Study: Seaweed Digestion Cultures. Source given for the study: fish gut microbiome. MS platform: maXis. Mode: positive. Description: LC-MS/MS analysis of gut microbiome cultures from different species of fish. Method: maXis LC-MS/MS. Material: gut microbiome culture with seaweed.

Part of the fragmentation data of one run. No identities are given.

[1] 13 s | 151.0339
Peak|Ion m/z|INTENSITY
1|82.014|23
2|83.014|3
3|86.992|100
4|87.994|17
5|88.990|12
6|96.988|24
7|97.988|4
8|100.024|19
9|101.026|4
10|105.002|54
11|106.003|7
12|107.000|5
13|110.008|64
14|111.010|11
15|112.005|3
16|118.034|7
17|123.013|8
18|128.018|53
19|129.019|7
20|146.028|16

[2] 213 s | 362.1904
Peak|Ion m/z|INTENSITY
1|80.948|28
2|89.059|32
3|133.085|28
4|177.112|25
5|362.191|100

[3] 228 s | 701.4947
Peak|Ion m/z|INTENSITY
1|644.001|1
2|701.493|100

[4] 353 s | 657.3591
Peak|Ion m/z|INTENSITY
1|123.041|2
2|196.862|2
3|306.763|2
4|308.766|2
5|310.756|2
6|311.147|2
7|367.109|3
8|368.710|2
9|499.193|5
10|515.350|7
11|516.365|2
12|551.300|2
13|559.380|2
14|577.392|42
15|578.395|11
16|579.390|3
17|639.349|5
18|640.362|3
19|657.358|100

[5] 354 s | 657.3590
Peak|Ion m/z|INTENSITY
1|82.945|5
2|181.082|6
3|308.763|6
4|311.140|5
5|407.186|5
6|499.188|5
7|515.364|7
8|577.393|53
9|578.394|19
10|639.347|14
11|657.359|100

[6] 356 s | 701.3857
Peak|Ion m/z|INTENSITY
1|80.948|2
2|137.057|3
3|308.766|3
4|323.083|3
5|339.142|3
6|455.158|3
7|543.215|3
8|559.385|9
9|621.420|48
10|622.421|12
11|623.429|6
12|683.379|4
13|701.387|100

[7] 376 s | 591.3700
Peak|Ion m/z|INTENSITY
1|181.121|6
2|193.080|6
3|198.860|7
4|261.154|6
5|357.151|8
6|591.373|100

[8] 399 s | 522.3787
Peak|Ion m/z|INTENSITY
1|95.047|5
2|175.031|6
3|236.147|12
4|522.378|100

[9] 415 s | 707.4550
Peak|Ion m/z|INTENSITY
1|80.946|1
2|99.045|1
3|196.865|2
4|197.078|2
5|211.097|2
6|237.107|2
7|238.119|1
8|254.820|1
9|267.121|1
10|707.455|100

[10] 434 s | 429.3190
Peak|Ion m/z|INTENSITY
1|80.947|25
2|123.079|5
3|138.907|8
4|140.904|6
5|196.868|7
6|197.076|7
7|198.859|9
8|429.319|100

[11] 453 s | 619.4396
Peak|Ion m/z|INTENSITY
1|99.994|3
2|123.043|5
3|197.076|4
4|247.927|3
5|256.822|4
6|269.940|5
7|289.941|6
8|290.007|3
9|311.942|4
10|329.956|5
11|331.955|10
12|332.932|5
13|351.960|9
14|393.967|8
15|396.954|4
16|411.979|4
17|413.979|5
18|415.974|9
19|416.960|4
20|435.986|3
21|455.985|13
22|457.986|5
23|475.996|15
24|477.990|25
25|478.995|4
26|540.007|100
27|541.014|7
28|558.018|23
29|559.018|5
30|619.439|50

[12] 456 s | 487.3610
Peak|Ion m/z|INTENSITY
1|80.947|3
2|82.943|1
3|138.904|2
4|140.903|1
5|194.126|1
6|196.863|1
7|198.862|1
8|254.824|1
9|263.046|4
10|305.162|1
11|319.109|13
12|320.112|2
13|375.171|15
14|376.173|3
15|431.233|3
16|487.359|100
